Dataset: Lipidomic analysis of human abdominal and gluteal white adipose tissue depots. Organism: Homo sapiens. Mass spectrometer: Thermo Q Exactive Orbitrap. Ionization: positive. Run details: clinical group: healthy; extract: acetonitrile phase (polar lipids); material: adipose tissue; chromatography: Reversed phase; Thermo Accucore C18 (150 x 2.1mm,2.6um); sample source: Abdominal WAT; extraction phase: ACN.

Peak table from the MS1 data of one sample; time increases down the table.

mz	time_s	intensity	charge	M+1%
860.539	605	2.2e5	-	-
923.486	605	1.4e5	-	-
1120.489	605	1.2e5	-	-
342.373	605	1.2e5	-	-
445.368	605	1.1e5	-	-
256.264	605	1.0e5	-	-
776.542	608	5.1e5	1	63
522.598	608	4.6e5	1	43
984.513	608	3.6e5	1	66
900.504	608	3.3e5	1	60
1052.501	608	1.8e5	-	-
744.445	608	1.4e5	-	-
526.362	608	1.3e5	2	72
351.100	608	1.2e5	-	-
265.180	608	8.4e4	-	-
999.292	610	5.3e5	1	79
294.939	610	1.6e5	-	-
571.931	610	8.6e4	-	-
700.575	613	3.1e5	-	-
519.440	613	1.7e5	-	-
291.254	613	1.4e5	-	-
343.132	613	1.1e5	-	-
430.244	616	1.4e5	-	-
565.387	616	1.3e5	-	-
388.255	616	1.0e5	-	-
302.145	616	9.7e4	-	-
377.326	616	7.6e4	-	-
764.520	619	6.1e5	1	54
730.573	619	2.5e5	1	65
906.609	619	2.2e5	-	-
267.172	619	1.2e5	-	-
760.488	621	3.8e5	-	-
822.598	621	3.0e5	-	-
785.664	621	2.7e5	-	-
531.487	621	2.6e5	-	-
882.559	621	1.9e5	-	-
898.557	621	1.7e5	-	-
785.649	621	1.4e5	-	-
425.215	621	1.4e5	-	-
615.457	621	1.3e5	-	-
505.391	621	1.2e5	-	-
900.568	621	1.2e5	-	-
956.760	621	1.0e5	-	-
304.155	621	9.2e4	-	-
460.364	621	8.8e4	-	-
776.099	624	5.9e5	-	-
791.081	624	5.7e5	1	53
860.572	624	5.7e5	1	37
766.648	624	4.1e5	1	42
911.571	624	3.4e5	1	47
754.674	624	3.0e5	-	-
798.066	624	2.2e5	-	-
835.557	624	1.7e5	-	-
834.555	624	1.5e5	-	-
766.669	624	1.4e5	-	-
862.557	626	5.7e5	1	50
782.079	626	4.2e5	1	47
979.558	626	1.4e5	-	-
924.531	626	1.2e5	-	-
712.527	629	5.5e5	1	46
818.569	629	3.5e5	1	69
802.559	629	2.6e5	-	-
682.365	629	1.4e5	-	-
593.443	629	1.3e5	-	-
823.602	629	1.3e5	-	-
469.330	629	1.3e5	-	-
850.787	629	1.3e5	-	-
314.147	629	1.2e5	-	-
552.197	629	1.1e5	-	-
324.217	629	1.1e5	-	-
299.110	629	1.1e5	-	-
531.442	629	1.1e5	-	-
442.302	629	9.2e4	-	-
285.206	629	8.9e4	-	-
437.876	629	8.5e4	-	-
518.458	632	5.4e5	1	42
521.382	632	5.2e5	1	28
882.607	632	5.0e5	-	-
473.400	632	4.9e5	1	35
369.352	632	4.7e5	-	-
736.530	632	2.5e5	-	-
493.351	632	2.5e5	-	-
447.905	632	1.6e5	-	-
352.898	632	1.6e5	-	-
637.468	632	1.3e5	-	-
436.872	632	9.9e4	-	-
372.137	632	9.6e4	-	-
280.163	632	9.5e4	-	-
546.487	635	3.3e5	-	-
751.416	635	1.6e5	-	-
392.266	635	1.3e5	-	-
488.873	635	1.2e5	-	-
515.892	635	1.2e5	-	-
511.473	635	1.1e5	-	-
556.861	635	9.9e4	-	-
415.273	635	9.6e4	-	-
780.633	637	5.0e5	1	50
739.575	637	4.6e5	-	-
379.917	637	1.3e5	-	-
642.532	637	1.2e5	-	-
858.560	640	3.3e5	1	55
884.576	640	1.2e5	-	-
528.500	640	1.1e5	-	-
309.206	640	9.9e4	-	-
561.450	643	6.0e5	1	29
762.545	643	1.9e5	-	-
900.532	643	1.6e5	-	-
950.803	643	1.4e5	-	-
842.601	643	1.2e5	-	-
638.611	643	1.1e5	-	-
252.189	643	1.1e5	-	-
319.285	643	1.0e5	-	-
753.543	645	5.4e5	-	-
607.392	645	5.2e5	-	-
600.522	645	5.0e5	1	43
836.481	645	4.8e5	1	50
605.552	645	4.5e5	1	42
593.419	645	4.4e5	1	31
664.400	645	4.3e5	-	-
668.620	645	3.9e5	1	35
681.424	645	2.9e5	-	-
897.626	645	2.6e5	1	58
535.434	645	2.6e5	-	-
685.375	645	2.6e5	-	-
862.494	645	2.5e5	1	46
714.538	645	2.0e5	-	-
826.451	645	1.9e5	-	-
383.316	645	1.8e5	-	-
704.520	645	1.4e5	-	-
453.326	645	1.3e5	-	-
640.394	645	1.3e5	-	-
749.399	645	1.2e5	-	-
527.404	645	9.9e4	-	-
554.515	645	9.5e4	-	-
856.506	648	5.9e5	1	42
721.509	648	5.4e5	-	-
731.494	648	5.0e5	1	62
742.631	648	4.4e5	-	-
802.574	648	4.2e5	1	52
753.425	648	3.4e5	-	-
904.467	648	2.8e5	-	-
924.495	648	2.6e5	-	-
583.512	648	2.2e5	-	-
1075.713	648	1.7e5	-	-
853.469	648	1.6e5	-	-
425.366	648	8.1e4	-	-
856.585	651	5.2e5	1	49
800.607	651	1.4e5	-	-
914.461	651	8.7e4	-	-
547.473	653	2.4e5	-	-
533.456	656	2.0e5	-	-
564.500	656	2.0e5	-	-
566.890	656	1.8e5	-	-
447.905	656	1.4e5	-	-
488.874	656	1.2e5	-	-
379.917	656	1.2e5	-	-
615.958	656	1.1e5	-	-
571.462	656	1.1e5	-	-
358.368	656	1.0e5	-	-
770.511	659	5.5e5	1	49
582.511	659	3.7e5	-	-
613.481	659	3.6e5	-	-
608.526	659	2.9e5	1	39
352.247	659	1.3e5	-	-
415.273	659	1.2e5	-	-
299.111	659	1.1e5	-	-
838.627	661	5.7e5	-	-
834.560	661	2.9e5	-	-
682.366	661	1.1e5	-	-
385.210	661	9.2e4	-	-
812.480	664	5.0e5	-	-
786.541	664	4.3e5	-	-
788.081	664	3.1e5	-	-
730.539	664	2.6e5	-	-
774.064	664	1.7e5	-	-
559.510	664	1.5e5	-	-
862.632	664	1.3e5	-	-
774.566	667	3.1e5	2	104
782.061	667	2.8e5	-	-
779.081	667	2.3e5	-	-
1175.367	667	2.1e5	-	-
935.531	667	1.8e5	-	-
420.320	667	8.8e4	-	-
550.219	669	4.7e5	1	57
773.079	669	3.9e5	-	-
1073.311	669	3.4e5	-	-
830.068	669	2.0e5	-	-
731.544	669	2.0e5	-	-
417.302	669	1.4e5	-	-
255.232	669	1.2e5	-	-
704.557	672	5.0e5	1	46
1162.358	672	4.7e5	2	138
816.556	672	4.3e5	2	127
634.542	672	4.0e5	1	28
986.529	672	3.7e5	1	53
880.536	672	3.3e5	1	57
908.515	672	2.8e5	1	42
902.519	672	2.7e5	1	69
883.519	672	2.3e5	-	-
615.457	672	1.8e5	-	-
